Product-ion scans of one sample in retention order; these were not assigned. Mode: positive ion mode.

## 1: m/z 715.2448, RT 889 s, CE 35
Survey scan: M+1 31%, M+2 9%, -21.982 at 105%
+++ (> 30 %): [535.2569]
++ (5–30 %): [351.3705	369.1022	385.1460	395.3094	472.5045	499.1245	517.3008	549.4574	552.7479	617.3886	697.2324]
+ (≤ 5 %): [531.5931	671.4578]

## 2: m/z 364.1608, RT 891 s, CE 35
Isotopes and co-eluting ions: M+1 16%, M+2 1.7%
+++ (> 30 %): [149.0221	167.0589	310.9764	328.7405]
++ (5–30 %): [147.0380	293.1200	310.3293	327.9711	346.1555	346.8036]
+ (≤ 5 %): [121.0497	131.0867	184.1717	283.0730]

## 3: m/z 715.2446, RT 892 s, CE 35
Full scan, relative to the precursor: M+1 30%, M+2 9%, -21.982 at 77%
+++ (> 30 %): [369.1690	385.2260	471.9354	535.2060	549.2523	600.1238	617.2626]
++ (5–30 %): [264.9296	325.1923	451.4409	489.0679	553.1369	656.1005	696.6473]

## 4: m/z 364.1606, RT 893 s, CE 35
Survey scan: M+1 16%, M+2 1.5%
+++ (> 30 %): [149.0239	166.9853	310.9424	328.7106]
++ (5–30 %): [283.1616	293.0796	327.8497	346.0646	346.8827]
+ (≤ 5 %): [147.1200	184.1377	188.9831	265.1037	327.2415]

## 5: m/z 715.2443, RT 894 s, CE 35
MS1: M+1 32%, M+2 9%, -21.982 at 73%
+++ (> 30 %): [325.2198	369.2465	472.3661	535.2281	553.2083	600.1707	617.2294]
++ (5–30 %): [323.0789	385.1514	458.9728	460.2280	524.9963	588.4942	697.0018]

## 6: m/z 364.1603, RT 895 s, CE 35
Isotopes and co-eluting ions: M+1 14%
+++ (> 30 %): [149.0524	166.9461	311.0067	328.8974]
++ (5–30 %): [147.0044	293.1561	327.9811	346.1271	346.8440]
+ (≤ 5 %): [121.1625	123.1100	184.1269	283.0385	309.7688]

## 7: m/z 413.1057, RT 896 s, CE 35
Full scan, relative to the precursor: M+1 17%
+++ (> 30 %): [233.1154	395.0785]
++ (5–30 %): [203.1747]
+ (≤ 5 %): [185.0644	215.0869]

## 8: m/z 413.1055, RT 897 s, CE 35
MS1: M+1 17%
+++ (> 30 %): [233.0643	395.0966]
++ (5–30 %): [203.1395]
+ (≤ 5 %): [185.0516	215.0621]

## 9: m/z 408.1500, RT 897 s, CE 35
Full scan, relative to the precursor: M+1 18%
+++ (> 30 %): [364.0433	372.8413]
++ (5–30 %): [210.9269	262.2103	275.3241	276.3215	390.1298]
+ (≤ 5 %): [193.1932	233.1674	261.0877	295.3327	307.3419	378.2171	390.9881]

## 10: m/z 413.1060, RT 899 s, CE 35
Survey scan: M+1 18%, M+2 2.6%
+++ (> 30 %): [233.0697	395.0937]
++ (5–30 %): [203.0627]
+ (≤ 5 %): [185.0637	215.1365]

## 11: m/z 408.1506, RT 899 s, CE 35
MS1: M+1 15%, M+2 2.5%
+++ (> 30 %): [364.2069]
++ (5–30 %): [211.1441	244.9948	261.1956	262.2617	275.2055	276.2734	308.2646	346.1294	349.1276	372.9088	390.1735]
+ (≤ 5 %): [246.0672	328.1697]

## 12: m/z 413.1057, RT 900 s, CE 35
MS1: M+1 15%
+++ (> 30 %): [233.0574	395.1127]
+ (≤ 5 %): [185.1004	203.0598	215.1287]

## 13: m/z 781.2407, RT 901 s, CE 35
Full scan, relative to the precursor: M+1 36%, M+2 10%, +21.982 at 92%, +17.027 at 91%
+++ (> 30 %): [435.0744]
++ (5–30 %): [589.4291	697.5898	698.4902	762.7819]
+ (≤ 5 %): [315.0696	389.1442	390.2419	391.1085	435.6944	582.3168	587.5820	651.4055	720.9072]

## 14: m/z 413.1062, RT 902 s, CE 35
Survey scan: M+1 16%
+++ (> 30 %): [233.0327	395.0790]
++ (5–30 %): [203.0917]
+ (≤ 5 %): [185.0398	215.1106]

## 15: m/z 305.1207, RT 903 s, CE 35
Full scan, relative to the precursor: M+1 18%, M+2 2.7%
+++ (> 30 %): [143.1050]
++ (5–30 %): [185.1150]

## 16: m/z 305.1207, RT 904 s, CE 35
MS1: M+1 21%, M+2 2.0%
+++ (> 30 %): [143.1495]
++ (5–30 %): [185.1528]
+ (≤ 5 %): [287.1650]

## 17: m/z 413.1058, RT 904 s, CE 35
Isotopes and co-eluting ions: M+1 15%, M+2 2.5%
+++ (> 30 %): [233.0354	395.1039]
++ (5–30 %): [203.0953]
+ (≤ 5 %): [185.1208	215.1303]

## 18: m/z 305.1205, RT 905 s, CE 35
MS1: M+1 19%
+++ (> 30 %): [143.1418]
++ (5–30 %): [185.0609]
+ (≤ 5 %): [287.0502]

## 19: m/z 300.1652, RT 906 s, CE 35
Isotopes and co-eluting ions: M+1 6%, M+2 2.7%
+++ (> 30 %): [121.1046	282.8492]
++ (5–30 %): [281.9011]
+ (≤ 5 %): [103.1290]

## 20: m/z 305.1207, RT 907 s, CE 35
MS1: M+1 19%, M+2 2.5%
+++ (> 30 %): [143.1388]
++ (5–30 %): [185.1239]
+ (≤ 5 %): [287.1923]

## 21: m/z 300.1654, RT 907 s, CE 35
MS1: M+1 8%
+++ (> 30 %): [121.0678	282.8693]
++ (5–30 %): [103.1079	281.9680]

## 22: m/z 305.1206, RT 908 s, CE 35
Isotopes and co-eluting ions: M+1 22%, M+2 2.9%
+++ (> 30 %): [143.1686]
++ (5–30 %): [185.1206]

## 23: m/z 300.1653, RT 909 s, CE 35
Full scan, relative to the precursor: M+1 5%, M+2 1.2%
+++ (> 30 %): [121.0699	282.8138]
++ (5–30 %): [282.1912]
+ (≤ 5 %): [103.0919]

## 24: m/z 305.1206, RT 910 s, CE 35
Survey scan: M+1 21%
+++ (> 30 %): [143.0632]
++ (5–30 %): [185.1014]

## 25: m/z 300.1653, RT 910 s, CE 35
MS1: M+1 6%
+++ (> 30 %): [121.0717	282.7941]
++ (5–30 %): [281.9902]
+ (≤ 5 %): [103.0845]

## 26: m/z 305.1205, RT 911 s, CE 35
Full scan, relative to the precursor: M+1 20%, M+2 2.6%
+++ (> 30 %): [143.1239]
++ (5–30 %): [185.1089]
+ (≤ 5 %): [127.0087	239.0898	287.3039]

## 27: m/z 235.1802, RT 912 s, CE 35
+++ (> 30 %): [86.1126]

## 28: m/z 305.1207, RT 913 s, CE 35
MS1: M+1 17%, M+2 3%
+++ (> 30 %): [143.1532]
++ (5–30 %): [185.1101]
+ (≤ 5 %): [127.0052	201.1004	287.0349]

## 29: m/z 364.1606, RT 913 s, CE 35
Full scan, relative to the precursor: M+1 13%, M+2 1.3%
+++ (> 30 %): [149.1154	166.9915	310.8960	355.1606]
++ (5–30 %): [147.0927	185.0567	203.1471	218.1857	281.1586	282.3464	283.1223	293.1403	346.0278	355.7799]

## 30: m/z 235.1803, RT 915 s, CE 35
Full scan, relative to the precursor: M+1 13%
+++ (> 30 %): [86.0903]

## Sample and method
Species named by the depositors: Eucommia ulmoides
Mass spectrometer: LTQ-FT (Thermo Fisher Scientific)
Run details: tissue: leaf; organism: Eucommia ulmoides; isolate: KDRI2022_SE33_EU0001
Project: Eucommia ulmoides leaf metabolite analysis
Accession: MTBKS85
